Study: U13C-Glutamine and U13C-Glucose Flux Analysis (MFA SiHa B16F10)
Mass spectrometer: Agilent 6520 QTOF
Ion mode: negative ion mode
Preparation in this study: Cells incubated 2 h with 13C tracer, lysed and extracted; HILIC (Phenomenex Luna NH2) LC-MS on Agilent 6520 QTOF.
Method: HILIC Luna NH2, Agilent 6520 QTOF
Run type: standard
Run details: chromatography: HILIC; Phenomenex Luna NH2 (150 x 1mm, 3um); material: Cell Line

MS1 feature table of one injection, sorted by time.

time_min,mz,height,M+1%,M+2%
31.53,457.832,1.1e3,-,-
31.53,514.943,8.1e2,-,-
31.55,334.143,1.3e3,-,-
31.55,263.103,8.5e2,-,-
31.55,272.103,7.8e2,-,-
31.58,253.020,1.4e3,-,-
31.58,192.070,1.0e3,-,-
31.58,514.947,7.5e2,-,-
31.61,202.056,7.4e2,-,-
31.66,367.246,1.0e3,-,-
31.68,285.045,1.6e3,25,-
31.68,287.910,7.6e2,-,-
31.68,312.906,7.2e2,-,-
31.71,334.140,8.5e2,-,-
31.71,393.289,7.9e2,-,-
31.76,249.031,1.5e3,-,-
31.76,294.888,9.2e2,-,-
31.76,261.056,8.0e2,-,-
31.76,415.874,7.7e2,-,-
31.78,137.936,7.2e2,-,-
31.80,186.972,1.1e3,-,-
31.81,354.858,7.7e2,-,-
31.83,399.858,7.3e2,-,-
31.85,194.904,1.2e3,-,-
31.85,442.136,9.0e2,-,-
31.85,267.147,8.4e2,-,-
31.90,367.240,1.0e3,-,-
31.90,291.099,1.0e3,-,-
31.91,406.156,1.6e3,-,-
31.91,418.079,7.7e2,-,-
31.91,354.854,7.3e2,-,-
31.93,152.930,7.9e2,-,-
31.95,285.047,1.8e3,-,-
31.95,143.109,1.1e3,-,-
31.95,434.971,9.8e2,-,-
31.96,318.148,1.1e3,-,-
32.00,202.053,8.8e2,-,-
32.00,407.152,8.4e2,-,-
32.00,265.003,7.8e2,-,-
32.01,235.181,1.7e3,-,-
32.01,325.028,1.4e3,-,-
32.05,263.101,8.1e2,-,-
32.05,134.973,7.4e2,-,-
32.08,194.927,1.6e3,-,-
32.08,334.145,1.0e3,-,-
32.10,212.076,1.2e3,-,-
32.11,465.151,1.6e3,-,-
32.11,294.889,8.8e2,-,-
32.13,285.047,1.5e3,31,-
32.13,253.021,1.2e3,-,-
32.13,150.934,1.1e3,-,-
32.13,192.070,9.0e2,-,-
32.13,334.140,8.2e2,-,-
32.15,141.016,8.2e2,-,-
32.15,318.887,8.1e2,-,-
32.15,457.830,8.0e2,-,-
32.15,727.991,7.6e2,-,-
32.15,327.028,7.3e2,-,-
32.16,361.184,8.3e2,-,-
32.20,276.097,7.2e2,-,-
32.21,600.238,8.6e2,-,-
32.21,430.832,7.3e2,-,-
32.23,194.936,1.7e3,-,-
32.25,326.031,1.6e3,-,-
32.25,259.919,7.8e2,-,-
32.26,194.904,1.4e3,-,-
32.26,329.094,8.4e2,-,-
32.28,312.905,9.2e2,-,-
32.28,195.033,8.3e2,-,-
32.30,214.912,9.5e2,-,-
32.30,121.031,7.9e2,-,-
32.30,141.015,7.8e2,-,-
32.30,205.158,7.6e2,-,-
32.30,1176.233,7.4e2,-,-
32.31,212.078,8.1e2,-,-
32.33,249.031,1.5e3,-,-
32.33,267.147,9.8e2,-,-
32.36,443.131,1.0e3,-,-
32.36,318.145,8.5e2,-,-
32.38,367.243,1.1e3,-,-
32.38,457.829,8.7e2,-,-
32.38,241.216,7.3e2,-,-
32.40,138.939,7.5e2,-,-
32.41,272.102,8.6e2,-,-
32.43,186.974,9.3e2,-,-
32.43,171.138,9.2e2,-,-
32.45,443.125,7.3e2,-,-
32.45,195.037,7.2e2,-,-
32.46,120.038,1.5e3,-,-
32.50,267.146,8.9e2,-,-
32.50,212.077,7.8e2,-,-
32.51,287.911,9.2e2,-,-
32.51,294.885,7.6e2,-,-
32.53,442.133,9.5e2,-,-
32.55,312.900,7.7e2,-,-
32.56,338.895,1.4e3,-,-
32.56,202.054,7.8e2,-,-
32.58,266.149,1.6e3,-,-
32.58,253.018,1.5e3,-,-
32.58,264.005,9.2e2,-,-
